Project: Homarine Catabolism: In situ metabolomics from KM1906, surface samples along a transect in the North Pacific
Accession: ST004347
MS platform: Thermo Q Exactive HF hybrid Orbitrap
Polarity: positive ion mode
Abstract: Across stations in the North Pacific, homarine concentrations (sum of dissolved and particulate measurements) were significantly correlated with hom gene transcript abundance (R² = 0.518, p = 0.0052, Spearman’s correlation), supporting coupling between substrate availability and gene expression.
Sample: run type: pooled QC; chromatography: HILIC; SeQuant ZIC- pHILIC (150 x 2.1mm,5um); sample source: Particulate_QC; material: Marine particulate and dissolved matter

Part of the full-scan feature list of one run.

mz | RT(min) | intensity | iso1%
155.107 | 1.89 | 7.4e4 | -
272.186 | 1.89 | 7.4e4 | -
181.122 | 1.89 | 3.8e4 | -
152.128 | 1.89 | 3.8e4 | -
60.058 | 1.89 | 3.7e4 | -
262.144 | 1.89 | 3.0e4 | -
243.207 | 1.89 | 2.9e4 | -
134.090 | 1.89 | 2.9e4 | -
95.086 | 1.90 | 8.5e4 | -
328.223 | 1.90 | 6.3e4 | -
128.107 | 1.90 | 4.2e4 | -
139.112 | 1.90 | 3.8e4 | -
372.260 | 1.90 | 3.2e4 | -
212.165 | 1.92 | 1.6e5 | -
275.233 | 1.92 | 1.0e5 | -
218.175 | 1.92 | 4.1e4 | -
493.327 | 1.92 | 3.6e4 | -
248.222 | 1.92 | 2.9e4 | -
332.218 | 1.93 | 1.2e5 | -
230.175 | 1.93 | 1.1e5 | -
318.181 | 1.95 | 8.2e4 | -
281.099 | 1.96 | 7.0e4 | -
366.203 | 1.96 | 5.2e4 | -
202.098 | 1.96 | 4.7e4 | -
320.207 | 1.96 | 3.1e4 | -
328.233 | 1.98 | 4.2e4 | -
179.128 | 1.98 | 4.0e4 | -
316.176 | 1.98 | 3.4e4 | -
227.128 | 1.98 | 3.0e4 | -
249.127 | 1.99 | 2.0e5 | -
373.245 | 1.99 | 9.8e4 | -
288.192 | 1.99 | 8.6e4 | -
143.107 | 1.99 | 7.7e4 | -
195.088 | 1.99 | 4.2e4 | -
418.265 | 1.99 | 4.0e4 | -
324.190 | 1.99 | 2.9e4 | -
192.160 | 2.01 | 9.8e4 | -
234.185 | 2.01 | 3.0e4 | -
167.107 | 2.03 | 9.7e4 | -
174.149 | 2.03 | 4.4e4 | -
444.282 | 2.03 | 3.9e4 | -
251.985 | 2.03 | 3.6e4 | -
307.118 | 2.04 | 1.1e5 | -
123.092 | 2.04 | 1.0e5 | -
284.207 | 2.04 | 7.5e4 | -
185.117 | 2.04 | 5.8e4 | -
320.164 | 2.04 | 5.5e4 | -
679.512 | 2.04 | 3.9e4 | -
397.303 | 2.04 | 3.3e4 | -
474.292 | 2.04 | 3.2e4 | -
403.255 | 2.06 | 7.8e4 | -
248.186 | 2.06 | 7.0e4 | -
403.173 | 2.06 | 5.3e4 | -
407.229 | 2.06 | 4.5e4 | -
107.061 | 2.06 | 4.3e4 | -
112.062 | 2.07 | 1.4e5 | -
246.207 | 2.07 | 8.1e4 | -
180.102 | 2.07 | 6.8e4 | -
166.134 | 2.07 | 5.3e4 | -
393.213 | 2.07 | 5.2e4 | -
96.056 | 2.07 | 4.7e4 | -
280.155 | 2.07 | 4.2e4 | -
111.039 | 2.07 | 3.7e4 | -
120.056 | 2.07 | 3.5e4 | -
301.115 | 2.07 | 3.2e4 | -
329.150 | 2.09 | 9.9e4 | 30
284.149 | 2.09 | 5.8e4 | -
173.129 | 2.09 | 4.2e4 | -
382.083 | 2.09 | 4.0e4 | -
117.103 | 2.09 | 3.6e4 | -
640.034 | 2.09 | 3.4e4 | -
70.041 | 2.09 | 3.0e4 | -
623.008 | 2.09 | 3.0e4 | -
274.165 | 2.09 | 2.9e4 | -
453.344 | 2.11 | 6.8e4 | -
117.091 | 2.11 | 5.3e4 | -
642.031 | 2.11 | 3.9e4 | -
165.991 | 2.11 | 3.8e4 | -
625.005 | 2.11 | 3.6e4 | -
325.081 | 2.11 | 3.6e4 | -
475.298 | 2.11 | 3.3e4 | -
419.316 | 2.11 | 2.9e4 | -
198.149 | 2.12 | 1.4e5 | -
216.160 | 2.12 | 9.9e4 | -
260.122 | 2.12 | 8.7e4 | -
152.128 | 2.12 | 8.5e4 | -
304.166 | 2.12 | 6.7e4 | -
261.217 | 2.12 | 6.6e4 | -
220.097 | 2.12 | 6.6e4 | -
189.114 | 2.12 | 6.1e4 | -
290.207 | 2.12 | 4.1e4 | -
170.154 | 2.12 | 3.8e4 | -
84.081 | 2.12 | 3.6e4 | -
427.141 | 2.12 | 3.4e4 | -
357.968 | 2.12 | 3.1e4 | -
142.086 | 2.12 | 3.1e4 | -
245.150 | 2.14 | 4.1e4 | -
123.056 | 2.14 | 3.3e4 | -
533.069 | 2.14 | 3.3e4 | -
550.096 | 2.14 | 2.9e4 | -
160.133 | 2.15 | 1.4e5 | -
186.113 | 2.15 | 1.1e5 | -
263.139 | 2.15 | 8.5e4 | 25
305.180 | 2.15 | 6.2e4 | -
196.108 | 2.15 | 3.6e4 | -
240.181 | 2.17 | 1.9e5 | -
226.144 | 2.17 | 1.6e5 | -
133.086 | 2.17 | 1.2e5 | -
177.112 | 2.17 | 9.2e4 | -
593.330 | 2.17 | 4.4e4 | -
103.087 | 2.17 | 3.6e4 | -
172.153 | 2.17 | 3.3e4 | -
264.181 | 2.17 | 3.2e4 | -
143.049 | 2.17 | 3.1e4 | -
548.272 | 2.18 | 1.2e5 | -
318.202 | 2.18 | 1.0e5 | -
340.259 | 2.18 | 6.0e4 | -
343.295 | 2.20 | 9.0e4 | -
362.254 | 2.20 | 4.2e4 | -
124.076 | 2.20 | 3.6e4 | -
82.053 | 2.20 | 3.0e4 | -
389.240 | 2.21 | 8.9e4 | -
396.802 | 2.21 | 6.4e4 | -
334.176 | 2.21 | 3.5e4 | -
181.026 | 2.23 | 1.4e5 | -
232.154 | 2.23 | 1.4e5 | -
123.081 | 2.23 | 8.2e4 | -
204.123 | 2.23 | 8.0e4 | -
187.097 | 2.23 | 7.7e4 | -
138.091 | 2.23 | 6.2e4 | -
249.095 | 2.23 | 5.8e4 | -
364.187 | 2.23 | 4.5e4 | -
255.133 | 2.23 | 3.8e4 | -
312.229 | 2.23 | 3.8e4 | -
227.312 | 2.23 | 3.4e4 | -
261.121 | 2.23 | 3.0e4 | -
549.275 | 2.23 | 3.0e4 | -
165.091 | 2.24 | 1.4e5 | -
245.138 | 2.24 | 1.2e5 | -
308.207 | 2.24 | 1.2e5 | -
279.165 | 2.24 | 9.8e4 | -
430.266 | 2.24 | 8.4e4 | -
137.096 | 2.24 | 7.2e4 | -
453.120 | 2.24 | 4.1e4 | -
136.076 | 2.24 | 3.7e4 | -
138.066 | 2.24 | 3.3e4 | -
129.070 | 2.24 | 3.1e4 | -
419.250 | 2.24 | 2.9e4 | -
144.102 | 2.24 | 2.9e4 | -
246.170 | 2.26 | 2.3e5 | -
274.176 | 2.26 | 2.2e5 | -
91.055 | 2.26 | 2.0e5 | -
120.081 | 2.26 | 2.0e5 | -
359.229 | 2.26 | 1.5e5 | -
300.192 | 2.26 | 1.5e5 | -
384.187 | 2.26 | 1.5e5 | -
119.086 | 2.26 | 1.1e5 | -
356.155 | 2.26 | 1.0e5 | -
460.277 | 2.26 | 9.8e4 | -
330.202 | 2.26 | 8.8e4 | -
396.213 | 2.26 | 8.3e4 | -
280.176 | 2.26 | 7.1e4 | -
282.170 | 2.26 | 4.8e4 | -
379.197 | 2.26 | 4.7e4 | -
501.304 | 2.26 | 4.2e4 | -
215.139 | 2.28 | 2.4e5 | -
196.154 | 2.28 | 2.3e5 | -
375.224 | 2.28 | 2.1e5 | -
223.108 | 2.28 | 2.0e5 | -
279.137 | 2.28 | 2.0e5 | -
86.097 | 2.28 | 1.7e5 | -
218.139 | 2.28 | 1.5e5 | -
416.251 | 2.28 | 1.4e5 | -
357.213 | 2.28 | 1.4e5 | -
446.261 | 2.28 | 1.3e5 | -
166.086 | 2.28 | 1.3e5 | -
286.176 | 2.28 | 1.2e5 | -
286.128 | 2.28 | 1.2e5 | -
184.133 | 2.28 | 1.1e5 | -
313.122 | 2.28 | 1.1e5 | -
368.425 | 2.28 | 1.1e5 | 35
423.224 | 2.28 | 1.1e5 | -
352.187 | 2.28 | 1.0e5 | -
316.212 | 2.28 | 9.9e4 | -
328.164 | 2.28 | 9.3e4 | -
147.080 | 2.28 | 9.3e4 | -
231.123 | 2.28 | 9.2e4 | -
382.197 | 2.28 | 8.4e4 | -
204.088 | 2.28 | 8.3e4 | -
110.060 | 2.28 | 8.2e4 | -
517.299 | 2.28 | 8.0e4 | -
487.288 | 2.28 | 8.0e4 | -
132.066 | 2.28 | 7.7e4 | -
198.113 | 2.28 | 7.6e4 | -
387.224 | 2.28 | 7.6e4 | -
453.234 | 2.28 | 7.6e4 | -
202.144 | 2.28 | 7.5e4 | -
313.177 | 2.28 | 7.2e4 | -
243.134 | 2.28 | 7.1e4 | -
276.181 | 2.28 | 7.0e4 | -
